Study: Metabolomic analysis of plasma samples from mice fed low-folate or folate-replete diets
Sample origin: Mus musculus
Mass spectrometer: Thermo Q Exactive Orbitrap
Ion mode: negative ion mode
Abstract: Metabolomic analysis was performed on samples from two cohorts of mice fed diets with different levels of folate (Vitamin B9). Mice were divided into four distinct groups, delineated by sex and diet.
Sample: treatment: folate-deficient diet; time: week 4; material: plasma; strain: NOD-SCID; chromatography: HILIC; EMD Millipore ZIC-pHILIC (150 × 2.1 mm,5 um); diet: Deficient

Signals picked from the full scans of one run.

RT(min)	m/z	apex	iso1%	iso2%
8.84	160.842	3.0e5	-	-
8.84	260.981	2.1e5	-	-
8.84	105.019	1.9e5	-	-
8.84	173.829	1.6e5	-	-
8.84	157.051	1.3e5	-	-
8.84	136.892	1.2e5	-	-
8.84	303.234	1.0e5	-	-
8.84	424.069	9.0e4	-	-
8.84	102.020	7.7e4	-	-
8.84	427.062	7.5e4	-	-
8.84	468.154	7.3e4	-	-
8.84	185.082	6.7e4	-	-
8.84	127.040	4.8e4	-	-
8.86	306.101	3.0e5	18	-
8.86	130.088	2.5e5	-	-
8.86	258.983	2.2e5	-	-
8.86	78.919	1.4e5	-	-
8.86	888.122	1.1e5	-	-
8.86	305.105	9.6e4	-	-
8.86	164.837	9.5e4	-	-
8.86	113.061	7.5e4	-	-
8.86	134.048	7.5e4	-	-
8.86	82.954	6.8e4	-	-
8.86	329.125	6.3e4	-	-
8.86	311.111	5.6e4	-	-
8.86	366.923	5.4e4	-	-
8.86	122.086	4.2e4	-	-
8.88	195.811	3.6e5	-	-
8.88	199.805	2.4e5	-	-
8.88	142.051	1.3e5	-	-
8.88	350.032	1.1e5	-	-
8.88	871.595	9.6e4	-	-
8.88	352.029	6.2e4	-	-
8.88	219.181	5.6e4	-	-
8.88	843.565	5.1e4	-	-
8.90	80.965	3.7e5	-	-
8.90	75.009	1.9e5	-	-
8.90	322.084	1.8e5	-	-
8.90	74.025	1.5e5	-	-
8.90	284.268	9.6e4	-	-
8.90	135.045	7.4e4	-	-
8.90	214.019	6.7e4	-	-
8.90	201.802	6.0e4	-	-
8.90	342.112	5.9e4	-	-
8.90	180.067	5.9e4	-	-
8.92	115.077	2.9e5	-	-
8.92	212.021	1.8e5	-	-
8.92	436.160	1.6e5	-	-
8.92	227.202	7.9e4	-	-
8.92	159.067	7.8e4	-	-
8.92	367.075	7.2e4	-	-
8.92	249.150	6.5e4	-	-
8.92	481.101	5.7e4	-	-
8.92	176.818	5.0e4	-	-
8.92	633.135	4.7e4	-	-
8.94	226.049	2.2e5	-	-
8.94	367.126	1.7e5	-	-
8.94	152.996	1.3e5	-	-
8.94	78.959	1.0e5	-	-
8.94	302.102	8.2e4	-	-
8.94	303.126	7.9e4	-	-
8.94	136.052	7.8e4	-	-
8.94	91.778	6.4e4	-	-
8.94	346.128	6.3e4	-	-
8.94	118.041	5.0e4	-	-
8.94	680.249	4.8e4	-	-
8.94	79.957	3.7e4	-	-
8.96	162.071	3.3e5	-	-
8.96	334.127	2.6e5	-	-
8.96	411.166	1.7e5	-	-
8.96	162.077	1.4e5	-	-
8.96	280.237	8.4e4	-	-
8.96	118.080	7.3e4	-	-
8.96	396.096	6.6e4	-	-
8.96	331.114	6.3e4	-	-
8.96	845.578	5.1e4	-	-
8.96	141.092	3.7e4	-	-
8.98	328.118	3.3e5	-	-
8.98	188.021	2.8e5	-	-
8.98	316.117	2.1e5	-	-
8.98	155.060	1.8e5	-	-
8.98	385.117	1.7e5	-	-
8.98	212.066	1.3e5	-	-
8.98	343.138	1.2e5	-	-
8.98	341.151	1.2e5	-	-
8.98	191.068	9.8e4	-	-
8.98	554.213	8.8e4	-	-
8.98	192.989	7.7e4	-	-
8.98	420.177	6.8e4	-	-
8.98	986.802	6.8e4	-	-
8.98	166.039	6.4e4	-	-
8.98	221.033	6.0e4	-	-
8.98	221.183	4.8e4	-	-
8.98	165.078	4.5e4	-	-
8.98	136.992	4.0e4	-	-
8.98	216.831	3.9e4	-	-
9.00	439.150	4.7e5	-	-
9.00	283.114	2.4e5	-	-
9.00	177.041	1.9e5	-	-
9.00	110.073	1.2e5	-	-
9.00	299.026	1.0e5	-	-
9.00	152.044	6.3e4	-	-
9.00	384.120	5.9e4	-	-
9.00	114.020	5.8e4	-	-
9.00	125.061	3.5e4	-	-
9.02	137.036	1.7e5	-	-
9.02	215.018	1.4e5	-	-
9.02	112.052	1.3e5	-	-
9.02	190.018	1.0e5	-	-
9.02	397.080	1.0e5	-	-
9.02	117.056	6.8e4	-	-
9.02	393.103	6.3e4	-	-
9.02	807.109	5.9e4	-	-
9.02	316.126	5.8e4	-	-
9.02	288.121	5.3e4	-	-
9.02	185.155	5.3e4	-	-
9.02	570.155	4.8e4	-	-
9.04	352.094	4.0e5	-	-
9.04	83.014	1.7e5	-	-
9.04	370.114	1.4e5	-	-
9.04	224.066	9.8e4	-	-
9.04	161.010	9.6e4	-	-
9.04	155.071	5.6e4	-	-
9.04	164.836	4.4e4	-	-
9.05	92.048	4.0e5	-	-
9.05	310.115	2.1e5	-	-
9.05	268.104	6.9e4	-	-
9.05	872.605	5.8e4	-	-
9.05	520.158	5.8e4	-	-
9.05	166.051	5.5e4	-	-
9.07	463.094	1.6e5	-	-
9.07	72.017	7.3e4	-	-
9.07	440.153	7.0e4	-	-
9.07	149.010	5.9e4	-	-
9.07	699.499	5.4e4	-	-
9.07	154.088	4.3e4	-	-
9.09	218.807	8.8e4	-	-
9.09	125.018	5.9e4	-	-
9.09	122.025	4.8e4	-	-
9.09	144.111	3.9e4	-	-
9.09	77.970	3.8e4	-	-
9.11	185.056	7.0e4	-	-
9.11	563.166	6.6e4	-	-
9.11	427.061	6.2e4	-	-
9.13	99.009	2.6e5	-	-
9.13	176.044	1.6e5	-	-
9.13	141.017	1.6e5	-	-
9.13	257.820	1.3e5	-	-
9.13	111.009	1.1e5	-	-
9.13	220.808	9.5e4	-	-
9.13	245.115	8.4e4	-	-
9.13	303.922	8.0e4	-	-
9.13	116.973	5.6e4	-	-
9.13	381.102	5.3e4	-	-
9.13	219.170	5.1e4	-	-
9.13	187.042	5.0e4	-	-
9.13	201.802	4.5e4	-	-
9.15	174.830	4.2e5	-	-
9.15	72.993	1.3e5	-	-
9.15	167.837	1.2e5	-	-
9.15	278.982	9.9e4	-	-
9.15	218.811	9.4e4	-	-
9.15	401.077	9.3e4	-	-
9.15	221.013	9.0e4	-	-
9.15	282.253	6.2e4	-	-
9.15	569.153	6.0e4	-	-
9.15	250.146	5.9e4	-	-
9.15	205.160	5.7e4	-	-
9.15	283.038	4.8e4	-	-
9.15	305.919	4.6e4	-	-
9.15	284.034	4.6e4	-	-
9.15	405.080	4.0e4	-	-
9.15	136.041	3.9e4	-	-
9.15	141.005	3.5e4	-	-
9.17	275.000	1.8e5	-	-
9.17	153.017	1.6e5	-	-
9.17	169.834	1.6e5	-	-
9.17	176.826	1.5e5	-	-
9.17	118.981	1.5e5	-	-
9.17	239.023	1.4e5	-	-
9.17	255.823	1.3e5	-	-
9.17	148.992	1.2e5	-	-
9.17	216.810	1.1e5	-	-
9.17	390.145	9.9e4	-	-
9.17	214.073	9.5e4	-	-
9.17	261.060	7.7e4	-	-
9.17	341.896	7.2e4	-	-
9.17	276.997	6.5e4	-	-
9.17	217.115	6.3e4	-	-
9.17	462.097	6.2e4	-	-
9.17	201.039	6.1e4	-	-
9.17	339.898	5.0e4	-	-
9.17	199.000	4.6e4	-	-
9.17	209.031	4.1e4	-	-
9.19	149.046	2.7e5	-	-
9.19	125.025	2.6e5	-	-
9.19	83.014	2.2e5	-	-
9.19	217.022	1.6e5	-	-
9.19	97.030	1.3e5	-	-
9.19	269.088	1.1e5	-	-
